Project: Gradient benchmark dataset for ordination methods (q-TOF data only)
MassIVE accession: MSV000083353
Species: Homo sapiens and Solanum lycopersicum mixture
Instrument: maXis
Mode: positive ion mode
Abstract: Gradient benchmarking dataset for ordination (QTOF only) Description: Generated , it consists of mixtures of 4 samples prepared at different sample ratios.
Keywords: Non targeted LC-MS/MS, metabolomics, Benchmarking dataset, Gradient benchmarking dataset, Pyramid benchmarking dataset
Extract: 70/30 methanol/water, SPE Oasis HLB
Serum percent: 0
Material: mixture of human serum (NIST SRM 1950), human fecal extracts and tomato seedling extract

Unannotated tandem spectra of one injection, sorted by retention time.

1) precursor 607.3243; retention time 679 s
above 70% of base peak: 547.2711. 30-70%: 548.2748. 10-30%: 460.2264, 461.2352. below 10%: 549.2769, 575.2664, 459.2188, 579.2964, 505.2260, 519.2451, 462.2393, 578.2546, 447.2195, 473.2350, 487.2502, 492.2515, 520.2441, 580.2974.

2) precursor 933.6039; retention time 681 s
above 70% of base peak: 655.3321, 313.2751, 589.4834. 30-70%: 277.2191, 351.2545, 681.3459, 590.4963. 10-30%: 629.2784, 179.1454, 656.3392, 771.4873, 278.2281, 682.3706, 347.0911, 352.2581, 608.2935, 134.1032, 405.1371. below 10%: 314.2799, 520.2522, 773.5263, 189.1263.

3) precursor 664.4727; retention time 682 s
above 70% of base peak: 622.0304. 30-70%: 133.0872, 661.4506, 333.2109, 539.3748. 10-30%: 623.0403, 662.1937, 515.1419, 133.0690, 90.0622, 159.1171, 558.0081, 177.1112, 263.1777.

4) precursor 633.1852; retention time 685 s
above 70% of base peak: 223.0636, 357.0731, 225.0460. 30-70%: 356.0690, 300.0596, 299.0636, 361.0246, 227.0409, 355.0753, 301.0586, 358.0646, 518.3876, 224.0616, 226.0423, 373.1008, 287.0044, 137.0585, 631.4628, 149.0442, 377.2195, 329.2520. 10-30%: 285.0073.

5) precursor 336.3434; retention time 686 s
above 70% of base peak: 98.0592. 30-70%: 280.2700, 154.1229, 140.1035, 99.0647, 168.1411. 10-30%: 182.1304, 196.1673, 226.0450, 220.8633, 224.2021, 135.1167, 97.0636, 263.2410, 213.1429, 268.3038.

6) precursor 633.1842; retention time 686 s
above 70% of base peak: 357.0694. 30-70%: 355.0727, 356.0722, 299.0633, 225.0470, 301.0596, 223.0658, 287.0086, 286.0101, 358.0698, 285.0113, 224.0660, 361.0276, 300.0641. 10-30%: 227.0413, 226.0440, 302.0589, 360.0278, 362.0303, 277.1795, 375.0854, 373.0963.

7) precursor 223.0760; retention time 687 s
above 70% of base peak: 209.0119, 191.0012, 207.0325. 10-30%: 169.0336, 214.9893, 208.0360, 210.0120, 192.0006. below 10%: 211.0117, 196.9747, 192.9995, 198.9943, 171.0099, 155.9749, 164.9817, 155.0079, 132.9610, 180.9791, 189.0271, 170.0358, 215.9892, 96.9390.

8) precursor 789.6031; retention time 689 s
above 70% of base peak: 415.2839, 184.0736. 30-70%: 219.1781, 337.2746, 275.2019, 397.2696, 611.4657. 10-30%: 612.4745, 398.2798, 358.2824, 349.2385, 259.2064, 433.2820, 357.2801, 213.1664, 277.2036. below 10%: 107.0826, 715.5472, 335.2572, 416.2794, 437.2059, 787.5498.

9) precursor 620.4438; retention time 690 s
above 70% of base peak: 540.0062. 30-70%: 477.9893, 558.0179. 10-30%: 475.9951, 393.9721, 455.9872, 413.9779, 415.9729, 331.9549. below 10%: 351.9615, 541.0103, 289.9419, 457.9831, 329.9595, 373.9631, 287.9478, 353.9572, 333.9512, 269.9371, 290.9280, 291.9412, 311.9496.

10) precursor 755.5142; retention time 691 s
above 70% of base peak: 184.0732. 10-30%: 491.2593. below 10%: 505.2866, 185.0750, 629.4413, 342.2835, 307.2285, 492.2644, 752.5265, 278.2209, 477.2420, 630.4562, 522.4265, 519.3893, 491.3560, 107.0834.

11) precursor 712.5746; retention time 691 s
above 70% of base peak: 260.2372. 10-30%: 261.2408, 278.2505, 248.2342, 532.4739. below 10%: 575.5099, 533.4779, 243.2130, 262.2503, 304.2694, 516.4730, 261.2041, 514.4526, 131.0850, 694.5472, 515.4641, 149.1328, 273.1917, 709.4520, 108.0764, 231.2063, 155.1092.

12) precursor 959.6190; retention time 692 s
above 70% of base peak: 681.3495. 30-70%: 682.3525. 10-30%: 683.3417, 97.0287, 681.2029, 797.5037. below 10%: 335.2553, 789.5696, 958.1104, 115.0437, 269.8707, 520.3076.

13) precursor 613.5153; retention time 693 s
above 70% of base peak: 335.2590, 261.2220. 30-70%: 149.1329, 135.1168, 109.1006, 173.1313, 133.1017, 161.1330, 259.2074, 595.4707, 187.1500, 147.1168, 337.2731, 175.1490, 145.1025, 521.4371, 95.0834. 10-30%: 159.1188, 121.1006, 596.4771, 163.1472, 539.4424.

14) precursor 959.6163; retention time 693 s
above 70% of base peak: 681.3453. 30-70%: 682.3499. 10-30%: 797.5130. below 10%: 683.3523, 335.2581, 336.2574, 519.2982, 681.2643.

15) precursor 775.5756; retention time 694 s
above 70% of base peak: 335.2588. 10-30%: 261.2215, 336.2632, 613.4810, 259.2084. below 10%: 614.4901, 369.2436, 337.2739, 333.2369, 387.2572, 133.1003, 95.0857, 243.2111, 173.1331, 147.1174, 159.1177, 149.1308, 163.1465, 171.1178, 109.1010, 123.1166, 161.1343.

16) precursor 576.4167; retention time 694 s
above 70% of base peak: 537.3146. 30-70%: 377.2110. 10-30%: 538.3095, 537.2633, 574.4387, 159.1204, 177.1139, 569.3108, 567.2913, 405.2063, 404.2177, 421.2342.

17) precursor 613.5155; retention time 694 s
above 70% of base peak: 335.2591. 30-70%: 261.2219, 259.2065, 133.1004, 595.4725, 135.1165, 159.1174, 147.1162, 121.1010, 173.1324, 337.2740, 95.0847, 145.1009, 149.1325. 10-30%: 161.1316, 187.1485, 123.1176, 333.2432, 521.4355, 109.1009, 336.2641, 107.0844.

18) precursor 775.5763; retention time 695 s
above 70% of base peak: 335.2581. 10-30%: 336.2626, 261.2217, 613.4780. below 10%: 259.2068, 161.1324, 337.2729, 135.1159, 614.4809, 109.1007, 121.1002, 131.0836, 369.2408, 159.1157, 333.2433, 147.1170, 133.1023, 387.2494, 187.1482, 262.2271, 173.1318, 405.2611.

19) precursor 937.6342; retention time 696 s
above 70% of base peak: 335.2586. 10-30%: 336.2631, 261.2203, 337.2699, 259.2094. below 10%: 613.4825, 757.5264, 369.2455, 333.2455, 161.1340, 133.1009, 241.1952, 159.1167, 173.1353, 497.3132, 303.2334, 262.2255, 387.2546, 595.4686, 135.1173, 301.2164, 145.0500.

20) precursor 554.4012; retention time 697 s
above 70% of base peak: 157.1076, 197.1355, 173.1334, 235.1752, 187.1469. 30-70%: 177.1138, 281.0913, 107.0760, 239.1781, 127.0729, 171.1130, 285.0082, 145.1013, 333.2079, 113.0813, 552.3610.

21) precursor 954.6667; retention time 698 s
above 70% of base peak: 335.2577. 10-30%: 261.2208, 336.2619, 681.3478, 613.4822, 595.4716. below 10%: 337.2746, 163.0616, 137.1341, 335.1874, 333.2410, 596.4822, 259.2070, 145.0487, 241.1970, 149.1323, 187.1508, 161.1314, 173.1344, 334.2501, 145.1028, 614.4854.

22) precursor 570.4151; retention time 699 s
above 70% of base peak: 182.0489. 30-70%: 250.1135, 196.0657. 10-30%: 194.0498, 514.3290, 502.3229. below 10%: 183.0488, 284.2924, 503.3213, 568.5663, 515.3273, 184.0464, 133.1028, 251.1284, 121.1068, 516.3234, 155.0698, 311.2958, 171.1173, 490.0039, 283.2625, 284.2614.

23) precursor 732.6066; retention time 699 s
above 70% of base peak: 184.0730. 10-30%: 357.2782, 185.0743, 589.4459, 414.2962. below 10%: 277.1765, 147.1162, 280.2645, 415.2881, 552.5013, 161.1312, 189.1645, 109.0990, 249.1867, 135.1173, 617.4553, 86.0966, 281.1447, 175.1490, 599.4263, 570.5111, 358.2849.

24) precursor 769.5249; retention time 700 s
above 70% of base peak: 767.4642. 10-30%: 184.0743, 489.2494, 599.4128, 519.2964, 163.1112, 140.0678, 599.4644, 491.2565. below 10%: 233.1552, 234.1602, 329.1479, 362.2933, 517.2877, 601.4307, 185.0717, 203.1930.

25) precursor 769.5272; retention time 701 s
above 70% of base peak: 767.4731. 10-30%: 184.0727, 519.2904, 520.2966, 491.2646. below 10%: 313.2828, 489.2470, 492.2778, 243.0862, 599.4253, 357.2780, 335.2666, 189.1648, 91.0559, 147.1125, 625.5242, 359.2845, 185.0936, 767.3287, 362.3050, 275.2175, 161.1300.

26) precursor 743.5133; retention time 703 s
above 70% of base peak: 491.2598. 30-70%: 307.2222. 10-30%: 493.2803, 492.2704, 333.2367, 184.0749, 149.1315, 173.1344, 601.5242, 215.1831, 213.1646, 602.5283, 565.3915, 85.0298, 571.4680, 494.2802, 469.2767, 159.1162, 239.1233, 123.0788, 308.2314. below 10%: 95.0827.

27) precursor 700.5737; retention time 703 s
above 70% of base peak: 184.0740, 248.2378. 30-70%: 262.2529. 10-30%: 266.2479. below 10%: 236.2307, 502.4691, 249.2431, 280.2636, 520.4756, 272.2597, 250.2513, 503.4575, 184.0276, 367.2517, 504.4812, 231.2179, 262.2156, 175.1525, 264.2694, 490.4623, 149.1282, 119.0877.

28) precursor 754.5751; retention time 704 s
above 70% of base peak: 184.0734. below 10%: 629.4412, 185.0799, 313.2730, 344.2991, 123.1202.

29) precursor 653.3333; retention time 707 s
above 70% of base peak: 579.2617. 30-70%: 580.2618. 10-30%: 594.2863, 535.2748, 465.2286, 480.2470, 503.2467, 621.2652, 481.2537, 581.2690, 536.2716. below 10%: 593.2670, 542.3973, 541.3801, 313.2740, 365.1188, 595.2910, 563.2537, 619.2638, 650.4919, 162.9153, 91.0528.

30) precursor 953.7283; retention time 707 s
above 70% of base peak: 951.5844, 335.2549.
